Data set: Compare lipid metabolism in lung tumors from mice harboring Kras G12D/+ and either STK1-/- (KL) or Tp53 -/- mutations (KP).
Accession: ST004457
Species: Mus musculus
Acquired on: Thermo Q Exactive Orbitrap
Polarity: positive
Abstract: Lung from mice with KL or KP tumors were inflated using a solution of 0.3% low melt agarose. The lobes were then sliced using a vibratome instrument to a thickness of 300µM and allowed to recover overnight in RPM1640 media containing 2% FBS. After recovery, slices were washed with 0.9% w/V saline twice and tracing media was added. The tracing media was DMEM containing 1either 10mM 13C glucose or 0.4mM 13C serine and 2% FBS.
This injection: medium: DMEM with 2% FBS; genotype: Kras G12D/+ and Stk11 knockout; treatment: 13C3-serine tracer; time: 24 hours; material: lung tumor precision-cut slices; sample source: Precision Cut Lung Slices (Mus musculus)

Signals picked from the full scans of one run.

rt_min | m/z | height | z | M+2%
17.03 | 900.772 | 7.5e5 | - | -
17.03 | 716.618 | 6.0e5 | 1 | -
17.04 | 810.660 | 1.3e6 | 1 | 23
17.04 | 906.848 | 5.6e5 | - | -
17.05 | 831.763 | 2.1e6 | - | -
17.05 | 863.750 | 7.1e5 | - | -
17.05 | 843.808 | 6.2e5 | - | -
17.07 | 974.788 | 9.5e5 | - | -
17.08 | 722.665 | 2.8e6 | 1 | -
17.08 | 888.765 | 1.3e6 | - | -
17.08 | 903.722 | 9.7e5 | - | -
17.08 | 642.618 | 9.6e5 | - | -
17.08 | 535.508 | 8.6e5 | - | -
17.08 | 832.766 | 7.4e5 | - | -
17.08 | 891.784 | 6.5e5 | 1 | -
17.09 | 725.693 | 1.3e6 | 1 | -
17.10 | 830.759 | 3.6e6 | - | -
17.10 | 687.628 | 1.0e6 | - | -
17.10 | 926.720 | 1.8e6 | 1 | -
17.10 | 885.730 | 1.4e6 | 1 | -
17.11 | 741.600 | 6.4e5 | - | -
17.11 | 942.693 | 5.6e5 | - | -
17.13 | 890.779 | 8.4e5 | - | -
17.14 | 840.765 | 2.4e6 | 1 | 22
17.14 | 923.709 | 1.5e6 | 1 | -
17.14 | 738.651 | 1.5e6 | - | -
17.15 | 924.777 | 1.0e6 | - | -
17.15 | 855.744 | 6.2e5 | - | -
17.15 | 823.738 | 6.0e5 | - | -
17.15 | 966.701 | 5.8e5 | - | -
17.16 | 642.603 | 6.0e5 | 1 | -
17.17 | 887.828 | 3.1e6 | 1 | -
17.17 | 894.851 | 6.9e5 | - | -
17.17 | 891.842 | 3.1e6 | - | -
17.17 | 601.519 | 7.6e5 | - | -
17.17 | 889.795 | 6.1e5 | 1 | -
17.18 | 882.750 | 7.0e6 | 1 | 21
17.18 | 879.741 | 6.6e6 | 1 | 22
17.18 | 949.725 | 2.8e6 | 1 | -
17.18 | 698.629 | 8.2e5 | - | -
17.19 | 885.821 | 2.4e6 | 1 | -
17.19 | 930.821 | 2.1e6 | 1 | -
17.19 | 884.818 | 1.5e6 | - | -
17.19 | 875.709 | 1.2e6 | - | -
17.19 | 965.699 | 8.4e5 | - | -
17.19 | 1428.854 | 6.1e5 | - | -
17.19 | 578.512 | 5.9e5 | - | -
17.20 | 883.815 | 1.6e6 | - | -
17.20 | 892.845 | 1.5e6 | - | -
17.20 | 899.730 | 9.0e5 | - | -
17.20 | 833.742 | 8.9e5 | - | -
17.20 | 894.691 | 5.5e5 | - | -
17.21 | 889.835 | 3.3e6 | 1 | -
17.21 | 895.715 | 1.7e6 | 1 | -
17.21 | 893.849 | 1.4e6 | - | -
17.21 | 604.528 | 6.0e5 | 1 | -
17.22 | 742.634 | 2.1e6 | 1 | 16
17.22 | 577.519 | 1.0e6 | 1 | -
17.23 | 898.725 | 1.7e6 | - | -
17.23 | 832.738 | 1.4e6 | - | -
17.23 | 919.817 | 9.3e5 | 1 | -
17.24 | 907.807 | 1.5e6 | 1 | -
17.24 | 836.770 | 2.5e6 | 1 | -
17.24 | 835.749 | 1.6e6 | - | -
17.24 | 580.529 | 5.5e5 | - | -
17.25 | 806.762 | 4.1e6 | - | -
17.25 | 800.682 | 9.1e5 | - | -
17.25 | 850.759 | 7.2e5 | 1 | 57
17.25 | 825.827 | 7.0e5 | 1 | -
17.25 | 916.809 | 6.9e5 | - | -
17.26 | 813.786 | 2.4e6 | 1 | 94
17.26 | 802.688 | 2.2e6 | - | -
17.26 | 909.764 | 1.4e6 | 1 | -
17.26 | 598.576 | 9.6e5 | 1 | -
17.26 | 723.605 | 9.2e5 | - | -
17.26 | 822.817 | 6.7e5 | - | -
17.27 | 810.776 | 2.2e6 | - | -
17.27 | 812.783 | 1.8e6 | - | -
17.27 | 746.665 | 8.9e5 | 1 | -
17.28 | 823.820 | 8.5e5 | 1 | -
17.29 | 688.602 | 4.5e6 | 1 | 15
17.29 | 820.810 | 1.1e6 | - | -
17.29 | 836.751 | 7.7e5 | - | -
17.30 | 816.797 | 1.4e6 | - | -
17.30 | 841.786 | 6.2e5 | - | -
17.30 | 748.527 | 6.0e5 | - | -
17.31 | 811.779 | 2.8e6 | - | -
17.31 | 817.800 | 2.3e6 | 1 | 81
17.31 | 799.679 | 1.6e6 | - | -
17.31 | 821.733 | 1.6e6 | 1 | -
17.31 | 821.813 | 1.4e6 | - | -
17.31 | 803.691 | 1.3e6 | 1 | -
17.31 | 889.667 | 1.1e6 | 1 | 30
17.31 | 909.731 | 7.8e5 | 1 | -
17.31 | 827.834 | 5.9e5 | 1 | -
17.32 | 805.759 | 6.0e6 | - | -
17.32 | 801.746 | 5.7e6 | 1 | 103
17.32 | 807.766 | 5.7e6 | 1 | 74
17.32 | 818.723 | 1.2e6 | 1 | -
17.32 | 787.664 | 1.2e6 | 1 | -
17.33 | 839.780 | 3.9e6 | 1 | -
17.33 | 914.777 | 8.6e5 | 1 | -
17.33 | 913.770 | 7.8e5 | - | -
17.34 | 838.749 | 1.4e6 | 1 | -
17.34 | 882.724 | 7.0e5 | - | -
17.35 | 786.660 | 1.9e6 | - | -
17.35 | 680.654 | 9.7e5 | - | -
17.35 | 1430.857 | 5.8e5 | - | -
17.36 | 891.815 | 2.2e6 | 1 | -
17.36 | 892.677 | 1.6e6 | - | -
17.36 | 879.719 | 6.4e5 | - | -
17.37 | 994.785 | 3.6e6 | 1 | 32
17.37 | 873.695 | 3.5e6 | 1 | -
17.37 | 886.798 | 1.6e6 | - | -
17.37 | 890.812 | 1.4e6 | - | -
17.37 | 999.798 | 6.2e5 | 1 | -
17.37 | 897.834 | 6.0e5 | - | -
17.38 | 901.759 | 8.3e5 | 1 | -
17.39 | 887.801 | 2.2e6 | 1 | -
17.39 | 893.681 | 8.5e5 | - | -
17.40 | 876.704 | 5.0e6 | 1 | 27
17.40 | 885.795 | 3.4e6 | - | -
17.40 | 893.822 | 1.8e6 | 1 | 61
17.40 | 722.665 | 1.1e6 | - | -
17.40 | 969.711 | 8.5e5 | - | -
17.40 | 884.732 | 6.8e5 | - | -
17.41 | 866.781 | 1.2e6 | - | -
17.41 | 888.743 | 6.2e5 | 1 | -
17.42 | 889.808 | 2.0e6 | - | -
17.42 | 977.791 | 6.1e5 | - | -
17.43 | 914.799 | 1.2e6 | - | -
17.43 | 896.832 | 5.6e5 | - | -
17.44 | 954.739 | 8.9e5 | - | -
17.45 | 867.785 | 7.7e5 | - | -
17.46 | 952.735 | 4.2e6 | 1 | -
17.46 | 974.817 | 3.1e6 | 1 | 38
17.46 | 913.796 | 2.1e6 | - | -
17.46 | 910.786 | 1.2e6 | - | -
17.46 | 900.713 | 1.1e6 | 1 | -
17.46 | 951.731 | 7.2e5 | - | -
17.46 | 918.694 | 7.0e5 | - | -
17.47 | 902.720 | 2.7e6 | - | -
17.47 | 968.709 | 1.3e6 | - | -
17.48 | 977.826 | 3.7e6 | 1 | -
17.48 | 726.618 | 7.1e5 | 1 | -
17.50 | 911.790 | 8.3e5 | - | -
17.51 | 762.660 | 3.5e6 | 1 | -
17.51 | 899.709 | 1.9e6 | - | -
17.51 | 979.833 | 1.6e6 | 1 | -
17.51 | 903.723 | 1.6e6 | 1 | -
17.51 | 1001.827 | 1.1e6 | - | -
17.51 | 989.801 | 6.7e5 | - | -
17.51 | 1027.843 | 5.7e5 | - | -
17.52 | 748.681 | 7.4e5 | - | -
17.53 | 836.676 | 8.6e5 | 1 | -
17.57 | 998.796 | 1.6e6 | - | -
17.57 | 854.759 | 1.2e6 | 1 | -
17.57 | 724.527 | 7.4e5 | - | -
17.58 | 1002.830 | 6.5e5 | 1 | 26
17.58 | 724.645 | 5.6e5 | - | -
17.58 | 998.817 | 1.4e6 | 1 | -
17.58 | 948.742 | 5.5e5 | - | -
17.60 | 929.757 | 1.8e6 | - | -
17.63 | 997.795 | 2.9e6 | - | -
17.64 | 932.767 | 2.2e6 | 1 | -
17.64 | 930.760 | 1.3e6 | 1 | -
17.64 | 1425.392 | 7.8e5 | 1 | 84
17.65 | 864.766 | 1.2e6 | 1 | -
17.65 | 899.790 | 6.1e5 | - | -
17.66 | 900.801 | 1.8e6 | - | -
17.66 | 823.749 | 1.5e6 | 1 | 21
17.66 | 903.811 | 1.3e6 | 1 | -
17.66 | 953.757 | 1.1e6 | 1 | 32
17.66 | 857.779 | 5.8e5 | - | -
17.67 | 920.771 | 5.6e6 | - | -
17.67 | 820.739 | 1.2e6 | 1 | -
17.67 | 668.634 | 8.9e5 | 1 | -
17.69 | 856.776 | 8.3e5 | - | -
17.70 | 925.727 | 6.2e5 | 1 | -
17.71 | 930.791 | 6.5e5 | - | -
17.71 | 928.736 | 1.1e6 | 1 | -
17.73 | 924.783 | 1.8e6 | - | -
17.89 | 815.701 | 1.6e6 | 1 | 20
17.92 | 813.685 | 2.0e6 | 1 | -
17.92 | 704.523 | 6.7e5 | 1 | -
17.92 | 720.591 | 6.5e5 | 1 | 11
17.92 | 811.670 | 6.3e5 | 1 | -
17.92 | 678.507 | 5.9e5 | 1 | -
17.92 | 730.539 | 5.8e5 | 1 | -
17.94 | 754.536 | 6.1e5 | 1 | -
17.95 | 732.555 | 7.2e6 | 1 | -
17.95 | 706.539 | 4.4e6 | 1 | -
17.95 | 758.570 | 2.7e6 | 1 | -
17.95 | 782.570 | 2.3e6 | 1 | 10
17.95 | 760.586 | 2.2e6 | 1 | -
17.95 | 806.570 | 1.2e6 | 1 | -
17.95 | 756.553 | 1.0e6 | 1 | -
17.95 | 718.575 | 9.4e5 | - | -
17.95 | 703.576 | 8.9e5 | 1 | 7
17.99 | 834.527 | 1.0e6 | 1 | -
